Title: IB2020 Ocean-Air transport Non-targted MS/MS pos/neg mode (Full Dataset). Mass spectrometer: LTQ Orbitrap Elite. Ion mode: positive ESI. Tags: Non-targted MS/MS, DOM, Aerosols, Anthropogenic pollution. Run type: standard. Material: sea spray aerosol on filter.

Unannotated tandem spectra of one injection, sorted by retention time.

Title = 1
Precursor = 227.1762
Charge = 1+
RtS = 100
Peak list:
76.023 ... 1 / 83.085 ... 1 / 100.112 ... 60 / 117.138 ... 2 / 121.100 ... 1 /
123.080 ... 3 / 149.095 ... 1 / 151.072 ... 1 / 152.025 ... 1 / 163.111 ... 1 /
165.088 ... 1 / 169.085 ... 2 / 191.106 ... 1 / 209.116 ... 2 / 209.164 ... 44 /
216.890 ... 1 / 227.175 ... 100

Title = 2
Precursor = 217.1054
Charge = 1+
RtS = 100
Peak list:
60.908 ... 1 / 62.064 ... 1 / 100.067 ... 1 / 116.978 ... 1 / 162.844 ... 1 /
171.083 ... 1 / 175.112 ... 2 / 189.091 ... 1 / 199.075 ... 1 / 206.936 ... 1 /
217.104 ... 100

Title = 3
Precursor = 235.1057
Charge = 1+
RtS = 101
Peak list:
77.079 ... 1 / 89.898 ... 1 / 105.114 ... 1 / 111.053 ... 16 / 131.974 ... 1 /
135.080 ... 1 / 151.039 ... 53 / 161.096 ... 1 / 173.096 ... 1 / 175.074 ... 1 /
175.112 ... 2 / 177.125 ... 1 / 189.127 ... 1 / 193.122 ... 1 / 203.877 ... 1 /
211.929 ... 1 / 217.085 ... 2 / 217.122 ... 2 / 217.159 ... 1 / 235.106 ... 100

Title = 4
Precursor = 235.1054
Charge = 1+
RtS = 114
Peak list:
85.055 ... 1 / 86.120 ... 1 / 111.053 ... 17 / 119.050 ... 1 / 120.067 ... 1 /
134.924 ... 1 / 138.954 ... 1 / 151.039 ... 51 / 175.111 ... 2 / 175.148 ... 1 /
177.090 ... 1 / 189.091 ... 2 / 193.122 ... 2 / 199.146 ... 1 / 217.085 ... 2 /
217.121 ... 3 / 217.159 ... 1 / 235.106 ... 100

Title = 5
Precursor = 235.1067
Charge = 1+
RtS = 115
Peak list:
56.084 ... 1 / 109.010 ... 1 / 111.053 ... 19 / 117.929 ... 1 / 126.106 ... 1 /
135.079 ... 1 / 147.079 ... 1 / 151.038 ... 50 / 161.095 ... 1 / 175.076 ... 1 /
175.111 ... 2 / 177.052 ... 1 / 179.107 ... 1 / 189.090 ... 1 / 189.126 ... 1 /
207.101 ... 1 / 217.084 ... 1 / 217.122 ... 2 / 217.159 ... 2 / 224.824 ... 1 /
235.106 ... 100

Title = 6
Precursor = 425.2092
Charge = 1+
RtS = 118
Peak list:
126.127 ... 100 / 127.131 ... 15 / 128.134 ... 6 / 359.217 ... 57 / 360.219 ... 4 /
361.222 ... 39

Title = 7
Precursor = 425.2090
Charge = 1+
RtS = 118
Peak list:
126.127 ... 100 / 127.131 ... 15 / 128.134 ... 4 / 341.207 ... 2 / 359.216 ... 63 /
360.220 ... 5 / 361.222 ... 40 / 425.215 ... 4

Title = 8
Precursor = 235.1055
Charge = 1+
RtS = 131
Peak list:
68.094 ... 1 / 97.041 ... 1 / 111.053 ... 18 / 113.059 ... 1 / 119.084 ... 1 /
145.960 ... 1 / 151.038 ... 52 / 165.092 ... 1 / 169.898 ... 1 / 175.075 ... 1 /
175.112 ... 2 / 175.148 ... 1 / 180.176 ... 1 / 180.987 ... 1 / 183.931 ... 1 /
189.127 ... 2 / 193.121 ... 1 / 195.088 ... 1 / 199.057 ... 1 / 217.085 ... 2 /
217.123 ... 2 / 235.106 ... 100

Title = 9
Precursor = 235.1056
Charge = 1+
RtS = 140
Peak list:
59.981 ... 1 / 83.038 ... 1 / 86.071 ... 1 / 88.110 ... 1 / 105.091 ... 1 /
105.927 ... 1 / 111.053 ... 19 / 112.998 ... 1 / 116.923 ... 1 / 131.974 ... 1 /
132.006 ... 1 / 149.988 ... 1 / 151.039 ... 51 / 153.099 ... 1 / 160.184 ... 1 /
174.979 ... 1 / 175.075 ... 1 / 175.111 ... 2 / 177.091 ... 1 / 186.963 ... 1 /
189.091 ... 2 / 193.122 ... 1 / 217.085 ... 2 / 217.122 ... 3 / 217.159 ... 1 /
235.106 ... 100

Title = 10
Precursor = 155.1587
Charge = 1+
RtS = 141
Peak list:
91.054 ... 17 / 92.060 ... 27 / 93.066 ... 1 / 109.064 ... 2 / 109.101 ... 1 /
113.963 ... 3 / 121.098 ... 74 / 131.974 ... 5 / 137.060 ... 1 / 155.159 ... 100

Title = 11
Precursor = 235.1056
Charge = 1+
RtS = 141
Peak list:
98.894 ... 1 / 101.984 ... 1 / 103.935 ... 1 / 107.853 ... 1 / 111.053 ... 15 /
111.938 ... 1 / 118.129 ... 1 / 133.101 ... 1 / 137.060 ... 1 / 140.064 ... 1 /
149.057 ... 1 / 151.039 ... 49 / 161.096 ... 1 / 164.945 ... 1 / 175.149 ... 1 /
176.172 ... 1 / 177.091 ... 1 / 189.091 ... 1 / 189.128 ... 2 / 193.123 ... 2 /
207.101 ... 1 / 217.085 ... 2 / 217.122 ... 2 / 217.160 ... 1 / 235.106 ... 100

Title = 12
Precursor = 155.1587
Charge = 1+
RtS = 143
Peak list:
73.076 ... 1 / 91.054 ... 17 / 92.060 ... 29 / 93.066 ... 2 / 109.064 ... 2 /
113.963 ... 3 / 121.098 ... 77 / 131.974 ... 4 / 137.060 ... 1 / 155.159 ... 100

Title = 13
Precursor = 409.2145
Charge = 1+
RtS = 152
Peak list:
126.127 ... 100 / 127.131 ... 19 / 128.134 ... 5 / 317.207 ... 1 / 359.216 ... 12 /
360.220 ... 1 / 361.222 ... 8 / 391.210 ... 2 / 409.219 ... 26

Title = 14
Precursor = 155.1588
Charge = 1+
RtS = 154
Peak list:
91.054 ... 16 / 92.060 ... 28 / 93.066 ... 1 / 109.064 ... 2 / 113.963 ... 1 /
121.098 ... 72 / 131.974 ... 3 / 137.059 ... 1 / 155.159 ... 100

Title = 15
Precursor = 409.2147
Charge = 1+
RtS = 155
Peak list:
126.127 ... 100 / 127.131 ... 17 / 128.134 ... 5 / 172.133 ... 1 / 317.207 ... 1 /
359.217 ... 11 / 361.222 ... 9 / 391.208 ... 3 / 409.219 ... 25

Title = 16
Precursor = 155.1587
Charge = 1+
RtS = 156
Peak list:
91.054 ... 16 / 92.060 ... 27 / 93.066 ... 1 / 109.064 ... 1 / 113.963 ... 2 /
121.098 ... 73 / 131.974 ... 3 / 155.159 ... 100

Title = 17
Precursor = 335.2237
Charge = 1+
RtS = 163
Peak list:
52.022 ... 19 / 57.056 ... 25 / 60.962 ... 20 / 74.088 ... 19 / 108.011 ... 19 /
109.937 ... 19 / 119.078 ... 18 / 126.023 ... 21 / 133.957 ... 19 / 150.128 ... 100 /
158.168 ... 28 / 183.937 ... 21 / 191.002 ... 23 / 283.862 ... 20 / 288.004 ... 21 /
291.281 ... 23 / 293.033 ... 22 / 303.185 ... 21

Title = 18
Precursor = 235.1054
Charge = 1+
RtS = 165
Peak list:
57.998 ... 1 / 61.918 ... 1 / 66.899 ... 1 / 68.968 ... 1 / 74.875 ... 1 /
90.117 ... 1 / 101.001 ... 1 / 106.087 ... 1 / 111.053 ... 18 / 145.062 ... 1 /
147.117 ... 1 / 151.038 ... 53 / 159.117 ... 1 / 173.095 ... 1 / 175.076 ... 2 /
175.112 ... 3 / 177.091 ... 1 / 179.107 ... 2 / 189.128 ... 2 / 190.223 ... 1 /
193.122 ... 3 / 193.158 ... 1 / 207.102 ... 2 / 217.085 ... 2 / 217.123 ... 2 /
217.160 ... 2 / 235.106 ... 100

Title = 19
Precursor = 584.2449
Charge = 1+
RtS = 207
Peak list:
56.954 ... 6 / 61.930 ... 7 / 65.007 ... 6 / 125.917 ... 6 / 130.903 ... 6 /
146.918 ... 7 / 174.007 ... 6 / 183.064 ... 6 / 190.082 ... 11 / 200.173 ... 7 /
242.183 ... 6 / 247.066 ... 6 / 277.346 ... 7 / 290.149 ... 7 / 295.114 ... 100 /
298.871 ... 7 / 312.118 ... 55 / 350.942 ... 7 / 472.517 ... 7 / 507.446 ... 7 /
511.462 ... 6

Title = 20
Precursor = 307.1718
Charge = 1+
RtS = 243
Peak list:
85.083 ... 2 / 105.033 ... 2 / 153.109 ... 1 / 154.113 ... 2 / 185.136 ... 76 /
186.139 ... 100 / 263.129 ... 3 / 266.103 ... 2 / 276.149 ... 3 / 280.155 ... 3

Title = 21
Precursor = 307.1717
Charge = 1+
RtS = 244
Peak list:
85.084 ... 1 / 105.033 ... 1 / 153.110 ... 1 / 185.136 ... 100 / 186.139 ... 1 /
262.126 ... 3 / 264.097 ... 1 / 265.101 ... 2 / 275.146 ... 2 / 279.153 ... 2 /
307.173 ... 87

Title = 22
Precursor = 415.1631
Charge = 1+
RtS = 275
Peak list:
121.062 ... 3 / 123.041 ... 26 / 125.021 ... 4 / 135.008 ... 2 / 137.057 ... 7 /
150.931 ... 2 / 156.192 ... 2 / 179.104 ... 7 / 181.083 ... 17 / 183.062 ... 19 /
195.099 ... 18 / 197.078 ... 14 / 207.099 ... 8 / 208.809 ... 2 / 209.078 ... 100 /
211.093 ... 4 / 215.091 ... 3 / 215.166 ... 2 / 223.093 ... 43 / 237.110 ... 4 /
241.916 ... 2 / 245.069 ... 29 / 251.089 ... 7 / 255.119 ... 90 / 261.042 ... 4 /
263.079 ... 65 / 267.119 ... 29 / 269.136 ... 4 / 283.114 ... 51 / 283.143 ... 3 /
285.096 ... 3 / 299.762 ... 2 / 323.146 ... 2 / 327.174 ... 2 / 341.155 ... 8 /
383.167 ... 7

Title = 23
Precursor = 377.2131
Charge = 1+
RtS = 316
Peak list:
54.999 ... 40 / 58.045 ... 42 / 67.013 ... 32 / 73.101 ... 39 / 93.070 ... 35 /
93.886 ... 34 / 109.051 ... 35 / 111.882 ... 38 / 119.046 ... 39 / 123.101 ... 32 /
136.931 ... 37 / 137.948 ... 32 / 142.158 ... 56 / 143.162 ... 40 / 158.089 ... 36 /
173.884 ... 36 / 186.836 ... 34 / 197.225 ... 42 / 198.059 ... 39 / 203.183 ... 53 /
317.136 ... 100 / 359.186 ... 57

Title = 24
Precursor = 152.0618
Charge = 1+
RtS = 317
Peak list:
103.054 ... 1 / 104.057 ... 1 / 127.054 ... 1 / 128.057 ... 1 / 145.065 ... 2 /
146.068 ... 2 / 152.062 ... 100

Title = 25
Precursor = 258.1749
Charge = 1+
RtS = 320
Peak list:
167.085 ... 36 / 168.088 ... 80 / 169.091 ... 100 / 207.799 ... 6

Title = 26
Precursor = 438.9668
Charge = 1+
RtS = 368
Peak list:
115.964 ... 80 / 121.990 ... 17 / 123.041 ... 47 / 133.976 ... 91 / 140.001 ... 19 /
157.016 ... 28 / 158.011 ... 14 / 163.073 ... 25 / 175.027 ... 100 / 177.088 ... 24 /
181.083 ... 33 / 183.061 ... 13 / 193.083 ... 50 / 194.096 ... 19 / 195.098 ... 22 /
207.098 ... 24 / 209.076 ... 45 / 211.094 ... 24 / 223.093 ... 66 / 235.129 ... 13 /
237.109 ... 13 / 251.088 ... 18 / 251.124 ... 39 / 253.140 ... 22 / 267.119 ... 67 /
281.134 ... 26 / 293.135 ... 31 / 307.150 ... 79 / 309.129 ... 23 / 351.175 ... 21 /
365.154 ... 17 / 365.193 ... 24 / 379.207 ... 39 / 415.912 ... 18 / 431.204 ... 13 /
433.923 ... 91

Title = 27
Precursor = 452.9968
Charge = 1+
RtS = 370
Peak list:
60.080 ... 21 / 115.964 ... 39 / 123.041 ... 92 / 126.151 ... 22 / 133.974 ... 50 /
146.176 ... 21 / 150.014 ... 38 / 152.023 ... 21 / 154.018 ... 49 / 161.162 ... 21 /
174.013 ... 21 / 179.069 ... 35 / 193.082 ... 48 / 195.099 ... 38 / 209.078 ... 100 /
223.093 ... 46 / 235.130 ... 54 / 237.109 ... 48 / 239.088 ... 44 / 251.089 ... 40 /
265.103 ... 47 / 265.141 ... 38 / 267.119 ... 33 / 281.097 ... 42 / 281.135 ... 30 /
291.191 ... 20 / 293.135 ... 37 / 307.151 ... 21 / 309.131 ... 35 / 321.129 ... 38 /
323.146 ... 66 / 365.192 ... 24 / 379.173 ... 41 / 393.187 ... 66 / 403.792 ... 23 /
415.841 ... 20

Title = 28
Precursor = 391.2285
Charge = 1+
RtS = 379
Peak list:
58.936 ... 28 / 114.132 ... 21 / 123.080 ... 25 / 125.878 ... 17 / 132.106 ... 19 /
134.893 ... 19 / 149.023 ... 100 / 163.984 ... 20 / 191.068 ... 59 / 209.078 ... 61 /
265.104 ... 19 / 277.142 ... 20 / 277.977 ... 20 / 331.149 ... 51 / 333.167 ... 97 /
364.729 ... 19

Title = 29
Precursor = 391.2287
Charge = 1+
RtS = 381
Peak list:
71.983 ... 17 / 74.030 ... 22 / 95.078 ... 17 / 102.106 ... 17 / 123.042 ... 31 /
149.023 ... 100 / 180.194 ... 22 / 181.083 ... 42 / 185.016 ... 21 / 191.067 ... 35 /
195.181 ... 19 / 203.003 ... 23 / 205.082 ... 20 / 209.078 ... 45 / 229.013 ... 20 /
303.155 ... 34 / 309.305 ... 24 / 331.149 ... 34 / 333.165 ... 68

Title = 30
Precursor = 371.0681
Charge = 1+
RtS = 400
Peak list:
123.041 ... 1 / 150.003 ... 1 / 155.034 ... 1 / 178.034 ... 2 / 187.091 ... 3 /
197.952 ... 4 / 202.984 ... 4 / 225.983 ... 47 / 235.040 ... 100 / 243.994 ... 3 /
253.050 ... 7 / 255.119 ... 1 / 258.901 ... 6 / 263.932 ... 6 / 276.065 ... 1 /
282.949 ... 2 / 286.932 ... 11 / 296.995 ... 16 / 306.955 ... 2 / 307.123 ... 2 /
310.980 ... 8 / 315.006 ... 5 / 339.012 ... 23 / 343.037 ... 32 / 371.068 ... 79

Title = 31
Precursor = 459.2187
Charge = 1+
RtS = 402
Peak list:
96.009 ... 6 / 121.062 ... 12 / 123.041 ... 98 / 137.057 ... 100 / 138.064 ... 14 /
139.072 ... 6 / 152.843 ... 5 / 163.072 ... 7 / 165.051 ... 14 / 170.054 ... 9 /
177.088 ... 8 / 179.066 ... 18 / 179.104 ... 13 / 181.083 ... 42 / 183.062 ... 52 /
193.082 ... 19 / 195.098 ... 15 / 197.078 ... 54 / 211.097 ... 6 / 237.108 ... 11 /
239.088 ... 6 / 250.074 ... 6 / 253.103 ... 19 / 253.140 ... 17 / 255.119 ... 41 /
257.096 ... 5 / 269.135 ... 46 / 271.114 ... 10 / 325.145 ... 5 / 329.156 ... 38 /
359.134 ... 6 / 387.232 ... 11 / 416.703 ... 5 / 435.357 ... 6

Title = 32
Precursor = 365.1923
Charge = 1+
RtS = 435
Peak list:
50.913 ... 4 / 72.008 ... 7 / 119.022 ... 5 / 120.920 ... 5 / 123.042 ... 9 /
123.081 ... 12 / 146.981 ... 36 / 150.911 ... 5 / 163.073 ... 9 / 164.992 ... 13 /
177.088 ... 21 / 181.082 ... 5 / 187.114 ... 5 / 193.083 ... 54 / 196.029 ... 5 /
203.044 ... 10 / 247.069 ... 25 / 265.080 ... 82 / 265.264 ... 5 / 277.140 ... 20 /
277.179 ... 12 / 287.161 ... 19 / 291.156 ... 8 / 303.193 ... 5 / 305.137 ... 25 /
305.172 ... 100 / 307.151 ... 18 / 308.717 ... 5 / 310.277 ... 5 / 321.142 ... 6 /
347.183 ... 13

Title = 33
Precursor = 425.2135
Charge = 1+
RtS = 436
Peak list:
123.041 ... 51 / 125.020 ... 16 / 137.057 ... 9 / 139.036 ... 11 / 153.052 ... 9 /
163.073 ... 14 / 177.088 ... 39 / 179.068 ... 23 / 179.104 ... 40 / 181.083 ... 33 /
183.062 ... 43 / 191.104 ... 8 / 193.084 ... 10 / 197.078 ... 14 / 209.078 ... 10 /
221.115 ... 11 / 223.094 ... 34 / 235.094 ... 14 / 235.130 ... 12 / 237.109 ... 21 /
251.127 ... 8 / 253.105 ... 10 / 253.141 ... 13 / 267.120 ... 8 / 277.141 ... 14 /
279.120 ... 8 / 293.135 ... 51 / 295.151 ... 15 / 309.167 ... 10 / 311.146 ... 11 /
321.167 ... 14 / 337.162 ... 8 / 339.141 ... 20 / 365.190 ... 10 / 365.230 ... 19 /
425.209 ... 100

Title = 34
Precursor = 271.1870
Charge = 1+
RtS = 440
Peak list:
240.231 ... 5 / 243.079 ... 2 / 254.246 ... 1 / 271.187 ... 100

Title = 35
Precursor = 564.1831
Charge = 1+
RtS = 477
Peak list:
177.088 ... 37 / 193.083 ... 1 / 207.098 ... 100 / 225.109 ... 2 / 253.140 ... 4 /
269.134 ... 4 / 283.150 ... 46 / 301.160 ... 4 / 329.193 ... 2 / 337.158 ... 26

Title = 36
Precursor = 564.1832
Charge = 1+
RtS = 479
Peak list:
74.955 ... 2 / 161.208 ... 3 / 163.073 ... 4 / 177.088 ... 40 / 181.003 ... 2 /
182.062 ... 3 / 207.098 ... 100 / 225.110 ... 4 / 239.125 ... 3 / 283.150 ... 44 /
337.157 ... 25 / 367.365 ... 4 / 397.707 ... 3 / 425.444 ... 2

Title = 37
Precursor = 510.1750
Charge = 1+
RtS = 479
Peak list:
58.980 ... 7 / 74.959 ... 6 / 84.916 ... 6 / 85.065 ... 6 / 87.070 ... 6 /
133.969 ... 15 / 149.997 ... 6 / 160.119 ... 7 / 165.911 ... 7 / 170.064 ... 6 /
177.088 ... 63 / 196.005 ... 100 / 207.099 ... 23 / 214.016 ... 17 / 226.238 ... 7 /
259.882 ... 6 / 295.790 ... 7 / 299.915 ... 7 / 319.321 ... 7 / 320.189 ... 6 /
341.679 ... 6 / 358.071 ... 60 / 374.752 ... 7 / 376.080 ... 11 / 471.292 ... 7

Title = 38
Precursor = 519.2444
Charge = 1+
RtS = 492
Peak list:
109.085 ... 1 / 163.072 ... 15 / 165.088 ... 62 / 177.088 ... 23 / 195.098 ... 100 /
206.095 ... 2 / 207.098 ... 24 / 220.079 ... 3 / 220.093 ... 3 / 232.848 ... 1 /
239.123 ... 6 / 241.140 ... 2 / 249.102 ... 2 / 250.103 ... 6 / 271.150 ... 2 /
283.149 ... 2 / 355.078 ... 1 / 385.881 ... 1 / 476.239 ... 1

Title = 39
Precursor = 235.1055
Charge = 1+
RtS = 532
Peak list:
111.053 ... 22 / 151.039 ... 57 / 152.042 ... 3 / 235.106 ... 100

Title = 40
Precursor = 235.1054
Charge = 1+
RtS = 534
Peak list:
111.053 ... 18 / 151.039 ... 46 / 152.042 ... 1 / 235.106 ... 100
